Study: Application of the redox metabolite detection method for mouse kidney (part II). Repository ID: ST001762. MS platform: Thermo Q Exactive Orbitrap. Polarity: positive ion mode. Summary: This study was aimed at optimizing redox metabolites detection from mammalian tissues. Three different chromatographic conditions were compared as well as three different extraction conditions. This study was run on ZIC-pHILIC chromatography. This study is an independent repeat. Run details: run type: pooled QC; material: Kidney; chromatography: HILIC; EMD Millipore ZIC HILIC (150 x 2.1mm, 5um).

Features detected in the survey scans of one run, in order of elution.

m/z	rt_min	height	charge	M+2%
149.013	0.26	2.1e5	-	-
151.012	0.29	1.1e5	-	-
74.080	0.36	1.4e5	-	-
144.927	0.49	4.2e5	-	-
74.114	0.64	1.2e5	-	-
85.076	0.74	4.7e5	-	-
83.060	0.74	7.1e4	-	-
74.094	0.84	2.5e5	-	-
85.076	0.86	3.3e5	-	-
74.113	1.06	9.1e4	-	-
85.076	1.21	2.3e5	-	-
98.071	1.21	1.7e5	-	-
103.955	1.44	6.6e4	-	-
146.980	1.69	3.7e5	-	-
866.592	1.71	4.5e5	-	-
387.290	1.71	4.5e5	-	-
862.557	1.71	3.3e5	-	-
778.512	1.71	2.9e5	-	-
819.518	1.71	2.5e5	-	-
875.789	1.71	1.2e5	-	-
928.589	1.74	8.1e5	-	-
339.289	1.74	7.6e5	1	-
867.517	1.74	7.1e5	1	-
860.542	1.74	6.8e5	1	-
788.551	1.74	6.7e5	-	-
575.503	1.74	6.5e5	-	-
834.526	1.74	6.0e5	1	-
599.503	1.74	5.7e5	-	-
623.502	1.74	5.6e5	-	-
603.534	1.74	4.8e5	1	-
361.273	1.74	4.5e5	-	-
858.527	1.74	3.5e5	-	-
883.532	1.74	3.0e5	-	-
771.515	1.74	2.7e5	-	-
698.557	1.74	2.0e5	-	-
601.519	1.74	1.9e5	-	-
885.366	1.76	8.0e5	1	-
930.424	1.76	7.4e5	1	-
900.559	1.76	6.4e5	-	-
876.559	1.76	6.0e5	1	-
902.394	1.76	5.9e5	1	-
902.574	1.76	5.8e5	-	-
651.534	1.76	4.3e5	-	-
538.519	1.76	4.1e5	-	-
760.514	1.76	3.1e5	-	-
625.518	1.76	3.0e5	-	-
576.465	1.79	6.1e5	-	-
776.558	1.81	1.0e6	1	-
878.568	1.81	8.4e5	1	-
536.165	1.81	7.8e5	3	-
716.521	1.81	6.0e5	1	-
87.175	1.81	6.0e5	-	-
880.585	1.81	5.9e5	-	-
684.202	1.81	5.8e5	-	-
611.184	1.81	5.2e5	-	-
537.166	1.81	4.9e5	3	-
344.262	1.81	4.9e5	-	-
489.357	1.81	4.6e5	-	-
686.203	1.81	3.1e5	-	-
85.170	1.81	2.5e5	-	-
92.956	1.81	2.5e5	-	-
364.342	1.81	2.4e5	-	-
82.278	1.81	2.0e5	-	-
738.507	1.83	1.1e6	1	-
778.537	1.83	9.2e5	1	-
804.590	1.83	8.6e5	1	-
858.599	1.83	7.4e5	1	-
90.066	1.83	7.4e5	-	-
610.183	1.83	7.0e5	-	-
90.956	1.83	7.0e5	-	-
752.558	1.83	6.1e5	-	-
90.954	1.83	5.8e5	-	-
852.552	1.83	5.6e5	-	-
84.950	1.83	4.5e5	-	-
84.949	1.83	3.9e5	-	-
87.841	1.83	3.6e5	-	-
92.843	1.83	3.4e5	-	-
91.065	1.83	3.4e5	-	-
90.178	1.83	3.3e5	-	-
86.726	1.83	3.2e5	-	-
91.067	1.83	3.2e5	-	-
92.395	1.83	3.1e5	-	-
763.546	1.83	3.0e5	-	-
85.398	1.83	3.0e5	-	-
762.540	1.83	2.8e5	-	-
92.396	1.83	2.5e5	-	-
408.368	1.83	2.5e5	-	-
92.620	1.83	2.4e5	-	-
90.842	1.83	2.2e5	-	-
85.174	1.83	2.2e5	-	-
92.619	1.83	2.2e5	-	-
85.173	1.83	2.2e5	-	-
89.394	1.83	2.1e5	-	-
82.279	1.83	2.0e5	-	-
85.393	1.83	1.8e5	-	-
820.583	1.86	9.3e5	-	-
89.840	1.86	8.7e5	-	-
821.587	1.86	8.2e5	-	-
88.286	1.86	7.4e5	-	-
92.733	1.86	6.4e5	-	-
762.506	1.86	6.3e5	1	-
754.537	1.86	6.1e5	1	-
87.399	1.86	6.1e5	-	-
92.731	1.86	5.2e5	-	-
84.619	1.86	4.6e5	-	-
87.398	1.86	4.5e5	-	-
92.508	1.86	4.4e5	-	-
92.285	1.86	4.2e5	-	-
815.633	1.86	4.1e5	-	-
92.844	1.86	4.0e5	-	-
716.555	1.86	4.0e5	-	-
87.839	1.86	3.7e5	-	-
789.557	1.86	3.6e5	-	-
201.641	1.86	3.4e5	-	-
92.283	1.86	3.3e5	-	-
84.507	1.86	3.2e5	-	-
85.060	1.86	3.0e5	-	-
87.510	1.86	3.0e5	-	-
86.506	1.86	2.9e5	-	-
198.146	1.86	2.7e5	-	-
85.062	1.86	2.7e5	-	-
86.507	1.86	2.5e5	-	-
90.843	1.86	2.4e5	-	-
84.061	1.86	2.2e5	-	-
84.396	1.88	1.0e6	-	-
822.596	1.88	1.0e6	1	-
720.553	1.88	1.0e6	1	-
84.395	1.88	9.3e5	-	-
87.176	1.88	7.7e5	-	-
84.507	1.88	7.7e5	-	-
746.568	1.88	7.0e5	1	-
796.582	1.88	6.4e5	1	-
740.557	1.88	6.1e5	-	-
88.288	1.88	5.6e5	-	-
89.954	1.88	5.6e5	-	-
84.620	1.88	5.6e5	-	-
90.065	1.88	4.8e5	-	-
862.627	1.88	3.8e5	-	-
81.728	1.88	3.7e5	-	-
748.582	1.88	3.7e5	-	-
844.526	1.88	3.5e5	-	-
86.727	1.88	3.4e5	-	-
90.176	1.88	3.3e5	-	-
90.730	1.88	3.2e5	-	-
714.504	1.88	3.2e5	-	-
81.394	1.88	2.9e5	-	-
81.393	1.88	2.9e5	-	-
87.286	1.88	2.6e5	-	-
89.952	1.88	2.6e5	-	-
81.618	1.91	1.0e6	-	-
737.579	1.91	8.8e5	-	-
772.583	1.91	7.7e5	1	-
860.613	1.91	4.9e5	1	-
806.670	1.91	4.8e5	-	-
87.173	1.91	4.4e5	-	-
692.558	1.91	4.1e5	-	-
87.287	1.91	3.9e5	-	-
92.509	1.91	3.8e5	-	-
399.251	1.91	3.6e5	-	-
754.569	1.91	3.4e5	-	-
753.562	1.91	3.1e5	-	-
85.394	1.91	2.1e5	-	-
470.068	1.93	4.8e5	-	-
526.313	1.95	9.5e5	1	-
744.553	1.95	8.3e5	1	-
742.574	1.95	8.3e5	1	-
361.273	1.95	7.2e5	-	-
839.629	1.95	3.8e5	-	-
287.149	1.95	3.5e5	-	-
78.062	1.95	3.5e5	-	-
246.152	1.95	3.3e5	-	-
428.021	1.95	2.9e5	-	-
87.841	1.95	2.8e5	-	-
85.397	1.95	2.7e5	-	-
184.069	1.95	2.6e5	-	-
372.065	1.95	1.8e5	-	-
78.173	1.98	1.0e6	-	-
707.541	1.98	9.9e5	-	-
81.617	1.98	8.1e5	-	-
332.206	1.98	7.2e5	-	-
77.950	1.98	6.6e5	-	-
219.195	1.98	6.0e5	-	-
790.616	1.98	4.9e5	-	-
729.590	1.98	4.8e5	-	-
645.303	1.98	4.6e5	-	-
570.282	1.98	3.5e5	-	-
718.539	1.98	3.4e5	-	-
797.622	1.98	2.8e5	-	-
621.303	2.00	6.7e5	-	-
814.624	2.00	6.2e5	-	-
77.949	2.00	5.4e5	-	-
675.542	2.00	5.2e5	-	-
434.084	2.00	4.8e5	-	-
81.730	2.00	4.7e5	-	-
719.577	2.00	4.7e5	-	-
608.392	2.00	3.7e5	-	-
732.606	2.00	3.7e5	-	-
603.292	2.00	3.6e5	-	-
78.061	2.00	2.7e5	-	-
689.559	2.03	9.3e5	-	-
785.651	2.03	7.7e5	-	-
480.404	2.03	5.8e5	-	-
237.196	2.03	5.8e5	-	-
476.373	2.03	5.5e5	-	-
345.274	2.03	5.4e5	-	-
474.357	2.03	5.2e5	-	-
546.282	2.03	5.0e5	-	-
678.469	2.03	4.7e5	-	-
481.312	2.03	3.9e5	-	-
369.352	2.03	2.8e5	-	-
456.405	2.05	1.0e6	-	-
548.371	2.05	6.4e5	-	-
236.222	2.05	4.9e5	-	-
594.376	2.05	3.9e5	-	-
363.289	2.05	3.7e5	-	-
580.433	2.05	3.3e5	-	-
550.387	2.08	1.1e6	-	-
438.297	2.08	8.8e5	-	-
422.324	2.08	8.2e5	-	-
510.392	2.08	7.9e5	-	-
602.338	2.08	5.3e5	-	-
78.285	2.08	4.4e5	-	-
228.159	2.08	4.3e5	-	-
89.842	2.08	3.8e5	-	-
757.622	2.08	3.1e5	-	-
573.302	2.08	2.6e5	-	-
496.377	2.10	9.7e5	-	-
496.302	2.10	9.4e5	-	-
251.121	2.10	9.2e5	-	-
613.351	2.10	8.6e5	-	-
464.313	2.10	7.5e5	-	-
277.100	2.10	3.5e5	-	-
264.180	2.12	6.7e5	-	-
374.084	2.12	4.5e5	-	-
506.361	2.15	8.0e5	-	-
448.359	2.15	4.7e5	-	-
91.769	2.15	3.0e5	-	-
163.031	2.17	1.0e6	-	-
455.296	2.17	1.0e6	-	-
444.368	2.17	7.7e5	-	-
240.076	2.17	7.6e5	-	-
165.010	2.17	6.7e5	-	-
189.046	2.20	1.0e6	-	-
414.131	2.20	8.7e5	-	-
240.193	2.20	8.3e5	-	-
151.031	2.20	7.9e5	-	-
78.286	2.20	6.0e5	-	-
166.041	2.20	5.3e5	-	-
442.353	2.22	8.4e5	-	-
786.656	2.22	6.0e5	-	-
237.092	2.22	5.9e5	-	-
371.327	2.24	1.0e6	-	-
239.996	2.24	7.2e5	-	-
249.115	2.24	6.1e5	-	-
152.026	2.24	6.0e5	-	-
468.309	2.24	5.7e5	-	-
519.325	2.27	7.8e5	-	-
432.280	2.27	6.1e5	-	-
440.337	2.27	5.8e5	-	-
348.064	2.27	5.8e5	-	-
129.069	2.27	5.2e5	-	-
165.028	2.27	3.9e5	-	-
146.117	2.29	6.1e5	-	-
298.274	2.29	6.0e5	-	-
414.321	2.32	8.0e5	-	-
206.073	2.32	6.1e5	-	-
388.254	2.32	5.2e5	-	-
267.116	2.32	4.9e5	-	-
759.633	2.32	4.6e5	-	-
227.078	2.32	3.8e5	-	-
81.730	2.32	3.3e5	-	-
87.399	2.32	2.9e5	-	-
222.068	2.34	9.3e5	-	-
225.081	2.34	8.1e5	-	-
342.263	2.34	7.8e5	-	-
707.541	2.34	4.5e5	-	-
210.196	2.34	4.0e5	-	-
776.558	2.34	3.8e5	-	-
718.574	2.34	3.7e5	-	-
245.185	2.37	7.9e5	-	-
230.065	2.37	7.7e5	-	-
344.228	2.37	7.2e5	-	-
731.605	2.37	6.6e5	-	-
77.950	2.37	2.5e5	-	-
241.179	2.39	1.0e6	-	-
281.134	2.39	9.6e5	-	-
304.248	2.39	9.5e5	-	-
388.305	2.39	5.9e5	-	-
386.290	2.39	5.4e5	-	-
770.562	2.39	4.5e5	-	-
720.554	2.39	3.5e5	-	-
274.201	2.39	3.4e5	-	-
353.120	2.39	2.9e5	-	-
90.066	2.39	2.8e5	-	-
300.201	2.42	9.7e5	-	-
333.020	2.42	8.0e5	-	-
384.274	2.42	6.0e5	1	-
172.133	2.42	5.4e5	-	-
270.089	2.42	4.2e5	-	-
791.540	2.42	3.8e5	-	-
748.613	2.42	2.1e5	-	-
314.232	2.44	9.8e5	-	-
176.074	2.44	8.8e5	-	-
302.232	2.44	8.7e5	-	-
325.103	2.44	7.9e5	-	-
181.079	2.44	7.3e5	-	-
461.132	2.44	6.4e5	-	-
208.097	2.44	6.2e5	-	-
318.227	2.44	5.1e5	-	-
222.097	2.44	3.5e5	-	-
211.180	2.44	3.1e5	-	-
218.084	2.44	3.0e5	-	-
184.070	2.44	1.6e5	-	-
463.165	2.46	8.4e5	-	-
438.092	2.46	8.4e5	-	-
360.274	2.46	7.8e5	-	-
235.099	2.46	7.6e5	-	-
432.107	2.46	6.2e5	-	-
418.144	2.46	4.2e5	-	-
266.123	2.46	4.1e5	-	-
404.075	2.46	4.0e5	-	-
790.619	2.46	3.7e5	-	-
196.097	2.46	3.5e5	-	-
265.110	2.46	3.4e5	-	-
274.183	2.46	3.4e5	-	-
221.153	2.46	3.0e5	-	-
396.132	2.46	2.8e5	-	-
326.378	2.46	2.4e5	-	-
820.582	2.46	2.3e5	-	-
203.055	2.49	1.0e6	-	-
285.063	2.49	9.9e5	-	-
815.695	2.49	4.2e5	-	-
297.117	2.49	3.2e5	-	-
295.120	2.51	9.9e5	-	-
128.107	2.51	6.7e5	-	-
787.664	2.51	5.5e5	-	-
228.096	2.51	4.2e5	-	-
332.243	2.51	3.5e5	-	-
814.627	2.51	3.5e5	-	-
287.060	2.51	2.8e5	-	-
273.253	2.51	2.2e5	-	-
136.021	2.51	2.0e5	-	-
209.073	2.54	8.7e5	-	-
205.041	2.54	5.0e5	-	-
428.214	2.54	3.4e5	-	-
88.076	2.56	4.6e5	-	-
207.039	2.56	2.7e5	-	-
259.165	2.56	2.6e5	-	-
155.107	2.56	1.9e5	-	-
224.041	2.56	1.6e5	-	-
212.149	2.59	9.7e5	-	-
176.037	2.59	4.7e5	-	-
244.091	2.59	3.7e5	-	-
197.054	2.59	3.5e5	-	-
256.055	2.59	3.4e5	-	-
213.098	2.59	2.9e5	-	-
219.095	2.59	2.6e5	-	-
211.070	2.59	2.6e5	-	-
369.428	2.59	2.4e5	-	-
243.097	2.59	2.2e5	-	-
399.250	2.59	2.1e5	-	-
149.107	2.59	1.8e5	-	-
192.032	2.59	1.6e5	-	-
164.052	2.59	1.2e5	-	-
240.180	2.61	9.0e5	-	-
177.046	2.61	5.9e5	-	-
725.557	2.61	5.1e5	1	-
386.137	2.61	2.1e5	-	-
179.043	2.61	2.0e5	-	-
71.990	2.61	1.9e5	-	-
105.070	2.61	1.5e5	-	-
254.058	2.64	9.4e5	-	-
298.346	2.64	4.9e5	-	-
254.075	2.64	3.8e5	-	-
473.272	2.64	3.6e5	-	-
220.083	2.64	2.1e5	-	-
196.060	2.64	2.0e5	-	-
296.124	2.64	2.0e5	-	-
236.122	2.64	1.9e5	-	-
252.078	2.66	1.0e6	-	-
242.093	2.66	8.8e5	-	-
163.086	2.66	6.1e5	-	-
171.101	2.66	3.6e5	-	-
240.073	2.66	3.3e5	-	-
149.071	2.66	3.1e5	-	-
97.991	2.66	2.6e5	-	-
356.127	2.66	2.4e5	-	-
207.050	2.66	2.2e5	-	-
91.054	2.66	1.9e5	-	-
202.107	2.66	1.9e5	-	-
340.394	2.66	1.4e5	-	-
429.089	2.66	1.2e5	-	-
272.104	2.69	7.6e5	-	-
221.197	2.69	6.3e5	-	-
224.077	2.69	5.4e5	-	-
181.026	2.69	4.3e5	-	-
199.071	2.69	4.1e5	-	-
504.209	2.69	4.1e5	-	-
141.066	2.69	2.3e5	-	-
161.044	2.69	2.3e5	-	-
